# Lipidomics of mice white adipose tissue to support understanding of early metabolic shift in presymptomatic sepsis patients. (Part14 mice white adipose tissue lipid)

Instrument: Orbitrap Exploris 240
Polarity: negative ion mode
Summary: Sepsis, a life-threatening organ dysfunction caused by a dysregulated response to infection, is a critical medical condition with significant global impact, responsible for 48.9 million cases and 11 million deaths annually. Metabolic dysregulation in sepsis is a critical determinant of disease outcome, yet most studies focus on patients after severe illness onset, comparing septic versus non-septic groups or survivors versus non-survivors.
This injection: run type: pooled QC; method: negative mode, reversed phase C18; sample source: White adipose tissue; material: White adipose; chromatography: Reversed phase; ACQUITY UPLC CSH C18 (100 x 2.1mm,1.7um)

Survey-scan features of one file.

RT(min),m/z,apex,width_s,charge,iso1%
13.95,1248.501,3.1e6,4,-,-
13.95,1248.118,2.8e6,3,-,-
13.95,1012.199,2.8e6,11,1,92
13.95,1026.250,2.7e6,4,1,94
13.95,1248.463,2.5e6,3,-,-
13.95,1273.304,1.7e6,4,1,100
13.95,880.140,1.4e6,5,-,-
13.95,879.212,1.2e6,3,-,-
13.95,1293.200,1.2e6,2,-,-
13.95,664.589,1.1e6,3,-,-
13.95,1301.228,1.1e6,3,1,112
13.95,312.333,1.1e6,3,-,-
13.95,720.614,1.1e6,3,-,-
13.95,895.154,1.1e6,4,-,-
13.95,877.211,1.0e6,4,1,74
13.95,806.104,9.8e5,5,-,-
13.95,242.943,9.5e5,76,-,-
13.95,312.083,8.3e5,3,-,-
13.95,311.833,7.7e5,3,-,-
13.95,1387.166,7.6e5,9,-,-
13.95,288.937,7.1e5,6,-,-
13.95,312.582,6.4e5,3,-,-
13.96,935.111,1.8e6,5,1,86
13.96,203.074,1.3e6,4,-,-
13.96,938.109,1.1e6,4,-,-
13.96,1347.228,1.0e6,7,1,84
13.96,201.071,7.3e5,5,-,-
13.96,317.072,6.9e5,3,-,-
13.96,1282.291,6.5e5,5,-,-
13.97,1101.261,3.6e6,4,1,99
13.97,1325.196,1.9e6,21,-,-
13.97,1355.297,6.2e5,7,-,-
13.98,1207.171,2.6e6,6,1,55
13.98,913.662,7.8e5,5,-,-
13.98,1182.176,5.8e5,6,-,-
13.99,1011.200,2.5e6,12,-,-
13.99,1014.199,1.4e6,11,-,-
13.99,671.099,1.4e6,4,1,59
13.99,1280.299,8.4e5,4,-,-
13.99,1208.062,6.2e5,4,1,81
13.99,1386.169,5.6e5,4,-,-
13.99,1111.308,5.2e5,3,-,-
13.99,1389.166,4.5e5,5,-,-
13.99,1056.049,4.4e5,7,-,-
14.00,1325.104,1.1e6,5,1,66
14.00,1381.220,9.2e5,4,-,-
14.00,1183.268,8.4e5,3,1,111
14.00,1314.185,5.2e5,3,-,-
14.00,1298.112,4.9e5,3,1,75
14.00,1295.118,4.6e5,3,1,116
14.00,1252.066,4.3e5,3,-,-
14.00,1379.220,4.1e5,12,-,-
14.00,1254.064,3.7e5,5,-,-
14.00,817.168,3.6e5,3,-,-
14.00,1055.049,3.4e5,5,-,-
14.01,1252.213,2.5e6,5,-,-
14.01,1163.229,9.8e5,3,1,73
14.01,1194.162,7.6e5,3,1,77
14.01,1323.105,7.1e5,5,-,-
14.01,1254.209,6.8e5,4,1,60
14.01,1209.166,6.1e5,6,-,-
14.01,1202.192,4.5e5,3,-,-
14.01,1193.159,4.2e5,3,-,-
14.01,1383.211,3.8e5,12,-,-
14.02,1336.197,1.1e6,10,1,104
14.02,1340.186,7.2e5,5,1,57
14.02,858.668,4.1e5,4,-,-
14.03,995.077,1.8e6,6,1,83
14.03,1131.132,6.1e5,6,1,90
14.04,1233.261,1.9e6,5,-,-
14.04,1041.085,4.8e5,4,1,89
14.04,1015.088,3.5e5,6,1,63
14.04,1083.242,3.5e5,3,1,85
14.05,1234.259,2.3e6,3,1,123
14.05,1146.129,1.4e6,3,-,-
14.07,1154.164,1.6e6,3,1,110
14.07,1173.224,1.4e6,6,1,39
14.07,1144.133,1.1e6,5,-,-
14.07,805.104,9.0e5,8,-,-
14.07,1148.130,7.2e5,3,1,61
14.07,1125.209,7.1e5,3,1,88
14.07,235.926,6.0e5,16,-,-
14.07,1114.228,4.3e5,5,-,-
14.07,811.126,4.1e5,5,1,71
14.08,1091.222,3.2e6,6,1,106
14.08,1123.233,5.2e5,3,1,77
14.08,637.589,3.8e5,5,-,-
14.10,1373.160,6.3e5,22,-,-
14.10,1291.162,3.7e5,10,-,-
14.11,1369.151,2.8e6,6,1,85
14.11,696.615,4.5e5,4,-,-
14.12,1278.300,1.1e6,4,1,104
14.12,1277.298,7.7e5,3,-,-
14.12,1192.100,5.9e5,10,-,-
14.12,1185.187,5.1e5,5,1,72
14.12,1183.200,4.3e5,5,1,86
14.12,1433.121,4.3e5,20,-,-
14.13,1153.188,2.5e6,5,1,74
14.13,1151.192,1.8e6,5,1,105
14.13,1225.223,3.8e5,3,1,77
14.14,1229.204,2.5e6,5,1,102
14.14,935.111,1.3e6,5,1,94
14.14,1181.189,7.8e5,3,-,-
14.14,1214.128,7.0e5,6,1,105
14.14,1150.142,5.3e5,3,-,-
14.14,953.121,4.9e5,5,1,87
14.14,1139.241,4.3e5,3,-,-
14.14,1343.160,4.0e5,5,1,97
14.14,1141.242,3.9e5,3,-,-
14.14,1425.174,3.4e5,5,-,-
14.15,698.586,2.9e6,4,1,53
14.15,662.608,1.4e6,4,1,43
14.15,725.605,1.4e6,4,1,44
14.15,776.602,1.2e6,4,1,46
14.15,1345.162,5.3e5,7,1,93
14.15,807.532,3.6e5,3,-,-
14.16,1319.257,1.2e6,3,1,106
14.16,389.077,1.1e6,5,1,33
14.16,1322.252,8.4e5,3,1,63
14.16,435.082,5.3e5,6,-,-
14.16,1421.173,3.4e5,6,1,106
14.17,1243.237,1.5e6,3,1,86
14.17,682.599,1.5e6,4,1,49
14.17,1241.241,9.0e5,3,1,113
14.17,998.078,5.9e5,4,-,-
14.17,842.673,4.7e5,3,-,-
14.17,1285.194,4.6e5,3,-,-
14.17,1287.191,4.2e5,3,-,-
14.18,521.083,3.7e6,4,1,41
14.18,611.133,9.9e5,4,1,50
14.18,1143.205,9.6e5,4,1,86
14.18,1072.168,7.1e5,7,-,-
14.18,672.570,4.5e5,3,-,-
14.18,1284.195,3.5e5,3,-,-
14.20,1101.191,2.0e6,9,1,61
14.20,1145.095,1.9e6,8,1,96
14.20,1403.184,1.4e6,7,-,-
14.20,1420.242,9.2e5,7,-,-
14.20,1191.102,7.3e5,5,-,-
14.20,1396.291,6.9e5,5,-,-
14.20,1193.099,6.8e5,7,1,74
14.20,1071.167,6.3e5,10,-,-
14.20,1074.167,4.4e5,8,-,-
14.20,1207.069,4.1e5,11,-,-
14.20,1272.229,3.8e5,3,-,-
14.21,1413.148,2.0e6,5,1,115
14.21,1011.129,8.9e5,4,-,-
14.21,1423.244,8.0e5,5,-,-
14.21,1009.130,7.9e5,4,-,-
14.21,1406.185,7.0e5,5,-,-
14.21,1335.307,6.2e5,3,1,89
14.21,1436.310,4.2e5,3,-,-
14.21,787.074,4.1e5,7,-,-
14.21,731.177,3.5e5,10,-,-
14.21,1425.193,3.5e5,4,-,-
14.22,1099.272,3.1e6,4,1,86
14.22,203.087,2.9e6,4,-,-
14.22,298.046,2.4e6,5,-,-
14.22,1321.538,2.0e6,3,1,110
14.22,299.043,1.9e6,4,-,-
14.22,1324.115,1.9e6,4,1,58
14.22,1347.322,1.8e6,5,1,102
14.22,1321.121,1.7e6,4,-,-
14.22,951.233,1.6e6,5,1,91
14.22,1358.185,1.5e6,4,1,57
14.22,791.144,1.4e6,4,-,-
14.22,595.100,1.1e6,9,1,39
14.22,803.196,8.2e5,5,1,76
14.22,1010.132,8.2e5,6,-,-
14.22,203.074,8.1e5,5,-,-
14.22,877.214,7.5e5,5,-,-
14.22,878.216,7.5e5,5,-,-
14.22,330.838,7.3e5,3,2,61
14.22,1375.249,6.5e5,5,-,-
14.22,331.088,5.8e5,3,-,-
14.22,206.997,5.7e5,3,-,-
14.22,201.071,5.3e5,5,-,-
14.22,1418.247,4.9e5,7,-,-
14.22,330.338,4.7e5,3,-,-
14.22,227.492,4.3e5,3,-,-
14.22,734.630,4.0e5,4,-,-
14.23,1404.182,1.3e6,7,-,-
14.23,1427.113,1.3e6,16,-,-
14.23,671.099,1.2e6,4,1,41
14.23,1431.118,1.2e6,27,-,-
14.23,1376.248,9.3e5,4,1,118
14.23,729.177,8.2e5,5,-,-
14.23,330.589,7.3e5,3,-,-
14.23,1365.211,7.0e5,10,1,116
14.23,1039.219,6.7e5,8,-,-
14.23,446.905,5.1e5,5,-,-
14.23,1427.331,4.5e5,7,1,105
14.23,1267.138,4.4e5,3,-,-
14.23,1489.083,4.3e5,8,-,-
14.23,862.653,3.8e5,7,-,-
14.23,226.966,3.5e5,8,-,-
14.24,1337.268,2.7e6,6,-,-
14.24,445.085,1.9e6,4,1,46
14.24,1129.264,1.7e6,5,1,85
14.24,1473.124,8.3e5,5,1,100
14.24,678.604,6.1e5,4,-,-
14.24,1424.181,6.0e5,8,-,-
14.24,727.107,5.1e5,9,-,-
14.24,509.120,4.2e5,7,-,-
14.24,315.058,3.8e5,3,-,-
14.25,1351.320,1.1e6,7,1,80
14.25,1422.242,7.6e5,5,-,-
14.25,817.157,6.1e5,14,1,70
14.25,728.109,3.9e5,10,-,-
14.26,927.678,8.9e5,6,1,56
14.27,1410.216,9.8e5,8,1,119
14.27,897.152,6.9e5,6,1,37
14.27,888.669,5.7e5,7,1,61
14.27,1243.242,4.1e5,10,1,111
14.27,1241.236,3.5e5,7,-,-
14.28,1161.164,3.4e6,7,1,49
14.28,893.155,3.0e6,7,1,79
14.28,1444.249,1.5e6,5,1,113
14.28,1326.200,1.1e6,8,-,-
14.28,872.683,9.9e5,4,1,52
14.28,1443.253,9.2e5,3,-,-
14.28,1325.204,7.8e5,7,-,-
14.28,1432.119,6.7e5,14,-,-
14.28,1287.190,5.3e5,4,-,-
14.28,597.100,3.8e5,7,-,-
14.28,1454.258,3.3e5,3,1,76
14.29,1363.209,1.1e6,7,-,-
14.29,1283.194,5.1e5,12,-,-
14.29,806.104,4.1e5,8,1,52
14.29,1473.346,3.7e5,6,1,94
14.30,803.105,1.2e6,8,1,79
14.30,1143.206,1.1e6,4,1,111
14.30,1419.149,4.2e5,14,-,-
14.30,1279.204,4.1e5,5,1,89
14.30,1330.193,4.1e5,11,1,48
14.32,1257.287,1.2e6,5,1,104
14.32,1185.326,4.8e5,4,1,114
14.32,1257.149,4.2e5,4,-,-
14.32,1286.239,4.0e5,3,-,-
14.32,1206.075,3.6e5,6,-,-
14.32,1481.143,3.6e5,7,1,132
14.32,938.685,3.3e5,4,1,71
14.33,749.587,1.3e6,4,1,62
14.33,1258.151,7.6e5,4,1,86
14.33,1287.249,5.4e5,3,1,104
14.33,1208.067,3.6e5,7,-,-
14.33,1014.199,3.6e5,6,-,-
14.34,1353.191,3.3e6,18,-,-
14.34,1357.188,2.3e6,18,-,-
14.34,1278.208,7.3e5,5,-,-
14.34,1276.211,6.0e5,5,1,94
14.34,1272.177,3.4e5,3,-,-
14.35,1308.277,1.9e6,4,1,115
14.35,1307.277,1.4e6,4,-,-
14.35,1422.172,9.0e5,12,1,130
14.36,1305.226,3.3e5,7,1,54
14.37,710.631,2.1e6,4,1,54
14.37,700.602,5.8e5,5,1,55
14.38,1346.160,8.1e5,7,1,86
14.38,1385.273,7.2e5,3,1,93
14.38,1421.168,7.1e5,12,-,-
14.38,1435.217,4.8e5,12,1,87
14.39,1383.279,4.0e5,10,-,-
14.40,682.591,9.7e5,4,1,55
14.40,1344.162,7.1e5,7,-,-
14.40,709.610,5.2e5,3,-,-
14.40,914.686,3.6e5,5,1,49
14.41,722.630,2.2e6,4,1,52
14.41,1345.160,1.0e6,7,-,-
14.41,712.601,6.5e5,4,1,61
14.41,1343.160,5.2e5,10,-,-
14.41,1286.192,4.9e5,6,-,-
14.41,1348.157,4.8e5,7,1,57
14.41,1281.283,4.1e5,14,-,-
14.42,666.604,1.5e6,5,1,46
14.42,856.687,1.3e6,5,1,60
14.42,1356.285,6.1e5,11,1,116
14.42,1225.224,5.6e5,7,1,95
14.42,1374.161,3.9e5,16,-,-
14.45,1457.203,2.0e6,44,-,-
14.45,696.614,1.5e6,4,1,39
14.45,1302.246,6.6e5,3,1,96
14.45,304.914,5.6e5,9,-,-
14.45,861.705,4.3e5,3,-,-
14.45,1494.262,4.0e5,7,-,-
14.46,1458.204,3.3e6,21,1,103
14.46,877.215,1.2e6,4,1,72
14.46,1384.276,7.4e5,8,-,-
14.46,310.931,5.7e5,16,-,-
14.46,1408.322,5.3e5,3,1,105
14.46,1481.203,4.1e5,8,-,-
14.46,514.893,3.6e5,6,-,-
14.47,1099.272,3.1e6,4,-,-
14.47,1463.332,2.9e6,4,1,117
14.47,965.194,2.2e6,6,1,74
14.47,1367.152,2.1e6,8,1,114
14.47,1173.289,2.0e6,4,1,105
14.47,298.047,1.9e6,4,-,-
14.47,1396.574,1.8e6,4,1,121
14.47,1396.122,1.6e6,4,-,-
14.47,1025.249,1.4e6,5,1,82
14.47,1421.347,1.3e6,4,1,98
14.47,299.043,1.3e6,4,-,-
14.47,1443.242,1.3e6,4,-,-
14.47,1395.574,1.3e6,4,-,-
14.47,1476.213,1.2e6,10,1,103
14.47,1399.569,1.1e6,3,-,-
14.47,875.144,9.7e5,5,1,71
14.47,1264.141,8.7e5,8,1,71
14.47,1475.214,8.0e5,8,-,-
14.47,1451.267,7.7e5,3,1,68
14.47,803.196,7.1e5,6,1,73
14.47,203.074,6.2e5,5,-,-
14.47,206.997,6.0e5,3,-,-
14.47,349.343,5.3e5,4,2,57
14.47,440.889,4.9e5,5,-,-
14.47,227.022,4.9e5,3,-,-
14.47,349.093,4.4e5,3,-,-
14.47,1464.205,4.3e5,20,1,63
14.47,1083.150,4.1e5,5,1,59
14.47,349.592,4.0e5,3,-,-
14.48,1233.256,3.2e6,6,-,-
14.48,1297.221,2.8e6,13,-,-
14.48,1396.529,1.4e6,5,1,95
14.48,203.087,1.4e6,5,-,-
14.48,1372.157,1.1e6,34,1,48
14.48,1225.130,4.0e5,6,-,-
14.48,1429.319,3.7e5,3,1,126
14.48,1282.285,3.6e5,14,-,-
14.48,1344.264,3.5e5,6,-,-
14.49,1263.142,5.4e5,10,-,-
14.49,1496.262,4.2e5,6,-,-
14.49,1012.126,3.4e5,6,-,-
14.51,1427.340,6.6e5,6,1,88
14.51,1479.205,6.6e5,10,1,81
14.51,1484.235,5.9e5,4,1,122
14.51,1474.212,5.3e5,9,-,-
14.52,1436.211,5.4e5,10,1,79
14.54,1347.160,3.6e5,7,1,67
14.55,1361.208,1.0e6,12,1,118
14.55,1283.195,9.1e5,9,1,120
14.56,1285.193,1.6e6,9,1,84
14.56,1384.108,4.7e5,3,-,-
14.56,1315.206,3.7e5,8,1,70
14.59,1164.163,4.7e5,11,1,46
14.59,1375.249,4.0e5,9,1,85
14.60,1119.209,4.6e5,7,1,41
14.61,1332.172,7.7e5,5,1,78
14.61,1342.196,7.4e5,4,1,111
14.61,1331.304,7.3e5,5,1,113
14.61,1360.266,5.2e5,4,-,-
14.61,1259.344,5.0e5,4,1,94
14.61,1330.176,4.3e5,5,1,113
14.61,935.111,3.9e5,14,-,-
14.62,1025.162,1.6e6,10,1,96
14.62,1381.306,9.4e5,3,1,129
14.62,1426.341,8.7e5,4,1,103
14.62,1425.339,6.1e5,4,-,-
14.62,325.184,5.4e5,158,-,-
14.62,1350.233,4.9e5,5,1,121
14.62,724.646,4.7e5,4,1,43
14.63,1097.201,3.2e6,6,1,97
14.63,1302.245,7.5e5,6,1,103
14.63,1223.228,5.8e5,5,1,116
14.64,1225.226,8.3e5,5,1,85
14.64,235.926,5.5e5,11,-,-
14.66,736.646,3.4e5,3,-,-
14.67,1373.155,3.7e5,13,-,-
14.68,1298.221,1.8e6,4,1,44
14.68,298.047,1.6e6,4,-,-
14.68,387.097,1.5e6,5,1,38
14.68,378.918,7.3e5,10,-,-
14.68,1495.359,4.9e5,3,1,88
14.68,1482.343,4.6e5,4,1,100
14.68,1292.155,3.8e5,10,-,-
14.68,315.057,3.4e5,3,-,-
14.68,367.848,3.4e5,4,-,-
14.69,1174.290,3.7e6,4,1,92
14.69,1486.354,3.6e6,4,1,110
14.69,202.079,3.6e6,6,1,10
14.69,1173.289,3.0e6,4,-,-
14.69,241.056,2.8e6,4,-,-
14.69,1248.307,1.3e6,4,1,111
14.69,1099.273,1.2e6,5,1,96
14.69,1223.132,1.1e6,5,1,45
14.69,951.233,1.1e6,4,1,91
14.69,877.214,1.0e6,5,1,71
14.69,299.044,1.0e6,4,-,-
14.69,1247.306,9.9e5,5,-,-
14.69,710.630,8.7e5,4,1,46
14.69,1469.611,8.6e5,3,2,104
14.69,680.619,8.4e5,4,1,43
14.69,1463.204,6.7e5,44,-,-
14.69,1381.222,6.4e5,37,1,94
14.71,203.087,1.1e6,5,-,-
14.71,1147.095,4.4e5,5,-,-
14.71,201.071,3.7e5,3,-,-
14.72,789.144,4.1e5,8,-,-
14.72,1314.182,4.1e5,4,-,-
14.73,1380.226,5.5e5,46,-,-
